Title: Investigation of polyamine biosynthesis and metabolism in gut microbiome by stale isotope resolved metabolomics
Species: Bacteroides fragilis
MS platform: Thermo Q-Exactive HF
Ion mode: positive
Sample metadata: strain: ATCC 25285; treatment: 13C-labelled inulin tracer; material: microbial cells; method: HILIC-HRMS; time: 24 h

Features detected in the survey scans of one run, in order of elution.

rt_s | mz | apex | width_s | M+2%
256 | 499.2147 | 3.3e5 | 10 | -
256 | 405.1975 | 3.1e5 | 17 | -
257 | 390.1977 | 7.7e5 | 13 | -
257 | 225.0981 | 5.0e5 | 13 | -
257 | 317.1338 | 3.0e5 | 16 | -
257 | 364.1615 | 2.8e5 | 8 | -
257 | 374.6882 | 5.3e5 | 11 | -
258 | 262.1396 | 8.8e5 | 13 | -
258 | 219.0973 | 6.2e5 | 11 | -
258 | 389.2026 | 4.1e5 | 32 | -
258 | 185.0976 | 3.4e5 | 12 | -
258 | 417.1973 | 3.0e5 | 16 | -
258 | 239.1025 | 3.0e5 | 11 | -
258 | 292.1499 | 2.9e5 | 10 | -
258 | 283.1287 | 2.5e5 | 15 | -
259 | 86.0969 | 2.7e6 | 14 | -
259 | 231.0975 | 1.7e6 | 11 | -
259 | 332.1812 | 1.3e6 | 23 | -
259 | 301.1295 | 7.6e5 | 16 | -
259 | 221.0918 | 6.2e5 | 14 | -
259 | 431.2253 | 5.6e5 | 14 | -
259 | 543.2771 | 4.0e5 | 11 | -
259 | 700.3507 | 3.8e5 | 14 | -
259 | 445.1929 | 3.3e5 | 14 | -
259 | 469.2039 | 2.9e5 | 16 | -
259 | 314.1342 | 2.4e5 | 14 | -
259 | 278.1135 | 2.3e5 | 17 | -
259 | 319.1607 | 5.4e5 | 16 | -
259 | 224.0585 | 4.5e5 | 10 | -
259 | 358.1969 | 2.9e5 | 19 | -
260 | 348.6745 | 4.4e5 | 11 | -
260 | 301.1503 | 9.0e5 | 24 | -
261 | 362.1918 | 4.1e5 | 16 | -
261 | 120.0657 | 2.4e5 | 17 | -
262 | 230.1025 | 2.0e6 | 15 | -
262 | 162.0760 | 1.7e6 | 14 | -
262 | 186.0873 | 1.1e6 | 16 | -
262 | 280.1386 | 9.3e5 | 32 | -
262 | 274.1395 | 6.8e5 | 23 | -
262 | 255.1085 | 4.5e5 | 26 | -
262 | 257.1129 | 2.3e5 | 19 | -
262 | 144.0655 | 1.6e6 | 14 | -
262 | 191.1025 | 1.6e6 | 16 | -
262 | 312.1107 | 1.1e6 | 20 | -
262 | 198.0872 | 9.4e5 | 16 | -
262 | 190.1072 | 6.5e5 | 39 | -
262 | 248.1128 | 5.6e5 | 19 | -
262 | 228.0978 | 4.7e5 | 14 | -
262 | 372.1761 | 3.5e5 | 13 | -
262 | 660.8124 | 2.6e5 | 8 | -
263 | 115.0868 | 6.6e5 | 27 | -
263 | 114.0664 | 1.3e6 | 5 | -
263 | 60.0563 | 1.3e6 | 7 | -
263 | 419.2132 | 3.2e5 | 24 | -
264 | 414.1979 | 3.0e5 | 19 | -
264 | 270.1093 | 2.7e5 | 15 | -
264 | 155.0450 | 2.3e5 | 33 | -
265 | 189.0869 | 6.5e5 | 29 | -
265 | 171.0763 | 6.3e5 | 22 | -
265 | 102.0553 | 4.0e5 | 13 | -
265 | 468.3874 | 3.5e5 | 12 | -
265 | 148.0604 | 4.7e5 | 23 | -
265 | 288.1188 | 3.3e5 | 19 | -
265 | 358.1605 | 3.0e5 | 24 | -
265 | 248.1028 | 2.6e5 | 18 | -
267 | 72.0814 | 5.3e5 | 17 | -
267 | 99.0557 | 4.3e5 | 13 | -
267 | 455.4203 | 2.8e5 | 24 | -
267 | 200.1028 | 8.7e5 | 14 | -
267 | 84.0449 | 8.1e5 | 14 | -
267 | 221.1130 | 8.0e5 | 20 | -
267 | 318.1656 | 6.5e5 | 31 | -
267 | 207.0876 | 5.2e5 | 13 | -
267 | 165.9640 | 4.1e5 | 5 | -
267 | 228.0323 | 3.6e5 | 16 | -
268 | 467.3840 | 1.1e6 | 15 | -
268 | 408.1543 | 3.1e5 | 21 | -
269 | 455.2123 | 1.1e6 | 23 | -
269 | 183.0764 | 3.5e5 | 18 | -
270 | 159.0763 | 6.5e5 | 40 | -
271 | 129.0659 | 6.1e5 | 14 | -
271 | 730.3584 | 3.5e5 | 28 | -
271 | 206.0481 | 2.4e5 | 23 | -
272 | 391.1277 | 6.8e5 | 25 | -
272 | 397.1712 | 3.0e5 | 19 | -
272 | 132.1075 | 2.6e5 | 10 | -
272 | 314.0913 | 2.5e5 | 20 | -
273 | 187.0712 | 1.2e6 | 21 | -
273 | 352.1499 | 3.4e5 | 23 | -
273 | 117.0548 | 2.8e5 | 10 | -
273 | 232.1179 | 2.5e5 | 26 | -
274 | 267.1085 | 1.7e6 | 25 | -
274 | 227.1138 | 1.1e6 | 43 | -
274 | 254.1231 | 3.5e5 | 14 | -
274 | 154.0498 | 2.9e5 | 17 | -
274 | 166.2076 | 3.9e5 | 7 | -
274 | 292.1289 | 3.3e5 | 9 | -
275 | 136.1519 | 2.3e5 | 6 | -
275 | 210.1003 | 4.7e5 | 14 | -
275 | 136.0551 | 4.4e5 | 6 | -
